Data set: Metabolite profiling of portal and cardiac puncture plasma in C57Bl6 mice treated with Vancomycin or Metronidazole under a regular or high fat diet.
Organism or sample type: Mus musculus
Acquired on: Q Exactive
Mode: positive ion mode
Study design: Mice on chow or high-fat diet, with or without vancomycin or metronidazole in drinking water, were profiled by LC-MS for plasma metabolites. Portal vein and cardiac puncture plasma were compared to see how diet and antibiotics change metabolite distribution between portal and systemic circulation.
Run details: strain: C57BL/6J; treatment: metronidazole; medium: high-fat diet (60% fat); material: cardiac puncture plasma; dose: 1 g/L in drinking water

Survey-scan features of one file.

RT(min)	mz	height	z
0.34	140.999	2.1e6	-
0.34	204.048	1.8e6	1
0.34	203.051	2.9e5	-
0.35	100.111	2.6e6	1
0.35	212.211	4.6e5	-
0.35	186.195	4.3e5	-
0.35	758.561	3.4e5	-
0.35	104.106	3.0e5	-
0.35	786.592	2.7e5	-
0.35	113.106	1.9e5	-
0.35	183.161	1.9e5	-
0.35	197.200	3.0e6	1
0.35	171.184	1.7e6	1
0.35	144.137	1.5e6	-
0.35	141.138	1.4e6	1
0.35	240.241	1.2e6	1
0.35	242.257	1.0e6	1
0.35	199.216	8.6e5	1
0.35	117.138	7.6e5	1
0.35	111.091	7.2e5	-
0.35	118.122	6.6e5	1
0.35	130.158	4.8e5	-
0.35	157.169	4.2e5	1
0.35	118.064	4.1e5	-
0.35	184.180	4.1e5	-
0.35	87.091	3.8e5	-
0.35	212.073	3.2e5	-
0.35	216.242	3.2e5	-
0.35	156.149	3.1e5	-
0.35	88.075	3.0e5	-
0.35	140.125	2.8e5	-
0.35	187.216	2.5e5	-
0.35	146.153	2.5e5	-
0.35	187.179	2.3e5	-
0.35	188.211	2.0e5	-
0.36	135.101	4.2e5	-
0.36	101.119	3.1e5	-
0.36	103.124	2.0e5	-
0.36	72.080	1.9e5	-
0.36	284.204	6.1e5	1
0.36	116.106	2.9e5	-
0.37	328.230	2.3e5	-
0.37	143.153	1.9e5	-
0.38	100.111	1.2e6	-
0.38	240.179	1.1e6	-
0.39	100.075	2.5e5	-
0.41	114.091	2.3e5	-
0.41	196.153	5.9e5	-
0.41	144.981	4.4e5	-
0.44	103.131	7.5e5	-
0.45	103.130	7.1e5	-
0.46	75.099	7.6e5	-
0.46	296.043	6.2e5	-
0.49	86.096	3.3e5	1
0.50	114.091	2.3e5	-
0.54	117.138	1.9e5	-
0.54	100.111	3.3e5	-
0.55	171.148	5.0e5	-
0.55	114.091	2.2e5	-
0.56	100.111	2.9e5	-
0.57	163.132	8.9e5	-
0.60	144.981	5.1e5	-
0.60	114.091	2.2e5	-
0.61	128.143	2.1e5	-
0.61	163.132	8.1e5	-
0.61	130.060	3.0e5	-
0.63	171.148	4.9e5	-
0.66	130.060	3.3e5	-
0.66	114.091	2.1e5	-
0.68	100.075	2.1e5	-
0.70	163.132	8.0e5	-
0.70	114.091	2.1e5	-
0.71	130.060	3.6e5	-
0.71	171.148	5.2e5	-
0.74	130.060	3.8e5	-
0.75	114.091	2.2e5	-
0.77	74.096	2.8e6	-
0.79	171.148	5.5e5	-
0.79	114.091	2.2e5	-
0.80	168.122	2.7e5	-
0.80	130.060	4.2e5	-
0.81	79.021	8.8e5	-
0.81	140.106	2.0e5	-
0.84	74.096	1.4e6	-
0.84	100.075	2.1e5	-
0.85	163.132	8.2e5	-
0.85	130.060	4.9e5	-
0.87	163.132	7.9e5	-
0.87	184.984	4.4e5	-
0.87	130.060	4.6e5	-
0.88	130.060	4.8e5	-
0.89	223.987	4.1e5	-
0.89	114.091	2.0e5	-
0.89	100.075	2.1e5	-
0.90	135.101	3.0e5	-
0.90	74.096	1.2e6	-
0.91	144.981	8.4e5	1
0.92	163.132	8.1e5	-
0.92	171.148	5.7e5	-
0.93	173.077	3.4e5	1
0.95	171.148	5.2e5	-
0.95	130.060	5.1e5	-
0.97	130.060	4.9e5	-
0.99	171.148	5.7e5	-
0.99	177.038	3.7e5	1
0.99	196.125	2.2e5	-
0.99	194.065	2.8e5	1
1.01	130.060	4.7e5	-
1.03	163.132	8.2e5	-
1.03	171.148	5.3e5	-
1.03	79.021	8.1e5	-
1.03	86.096	2.9e5	-
1.03	212.148	2.0e5	-
1.04	130.060	4.8e5	-
1.04	114.091	2.4e5	-
1.05	211.110	2.9e5	1
1.06	250.036	3.3e6	-
1.07	254.991	3.6e5	1
1.08	251.040	2.6e5	-
1.08	114.091	2.3e5	-
1.09	102.127	2.8e5	-
1.10	151.096	1.9e6	1
1.10	168.122	4.2e5	-
1.10	250.986	1.4e6	-
1.10	369.349	1.2e6	1
1.10	74.096	9.9e5	-
1.10	171.148	5.9e5	-
1.12	300.199	3.8e5	-
1.18	144.981	3.8e5	1
1.19	364.339	1.9e5	1
1.20	473.954	2.3e5	-
1.20	241.002	7.1e5	-
1.21	239.147	9.1e5	-
1.23	130.060	5.3e5	-
1.26	130.060	5.6e5	-
1.26	171.148	5.2e5	-
1.29	296.043	3.6e5	1
1.30	173.077	2.6e5	1
1.30	130.060	6.0e5	-
1.30	256.174	4.1e5	-
1.30	100.075	2.3e5	-
1.31	195.122	2.6e6	-
1.31	85.039	2.8e5	-
1.31	114.091	2.3e5	-
1.35	217.103	2.6e5	1
1.35	74.096	8.8e5	-
1.35	135.101	2.7e5	-
1.37	114.986	6.8e5	-
1.38	74.096	8.2e5	-
1.39	310.887	8.8e5	-
1.39	508.788	4.3e5	-
1.39	409.837	2.7e5	-
1.39	140.106	2.5e5	-
1.39	504.792	2.3e5	-
1.40	114.986	8.2e5	-
1.40	506.790	4.7e5	-
1.40	308.889	3.0e5	-
1.40	314.883	2.6e5	-
1.40	510.786	2.4e5	-
1.40	114.091	2.1e5	-
1.41	116.984	8.5e5	-
1.41	312.885	8.5e5	-
1.42	158.026	6.0e5	-
1.45	74.096	5.9e5	-
1.47	792.699	2.0e5	1
1.50	76.733	2.2e5	-
1.50	696.588	2.1e5	1
1.51	295.224	8.3e5	1
1.51	293.209	2.8e5	1
1.51	319.224	4.0e5	1
1.51	277.214	2.7e5	1
1.51	311.219	2.3e5	1
1.52	367.333	6.9e5	1
1.52	76.733	2.7e5	-
1.52	175.147	2.5e5	-
1.52	243.209	2.4e5	1
1.52	693.622	2.1e5	1
1.52	161.131	3.7e5	-
1.52	698.587	2.6e5	1
1.52	147.116	2.4e5	-
1.52	688.596	2.3e5	1
1.53	684.196	2.7e5	1
1.53	666.613	7.8e5	1
1.53	610.179	4.6e5	1
1.53	776.224	4.2e5	-
1.53	777.225	3.6e5	-
1.53	778.223	3.2e5	1
1.53	76.733	2.4e5	-
1.53	670.556	2.3e5	1
1.54	532.436	1.2e6	1
1.54	692.618	9.8e5	-
1.54	515.410	3.9e5	-
1.54	680.474	2.2e6	1
1.54	702.207	7.6e5	1
1.54	516.424	5.7e5	-
1.54	219.173	4.1e5	1
1.54	658.536	3.9e5	1
1.54	660.551	2.9e5	1
1.54	638.566	2.8e5	1
1.54	612.551	2.3e5	1
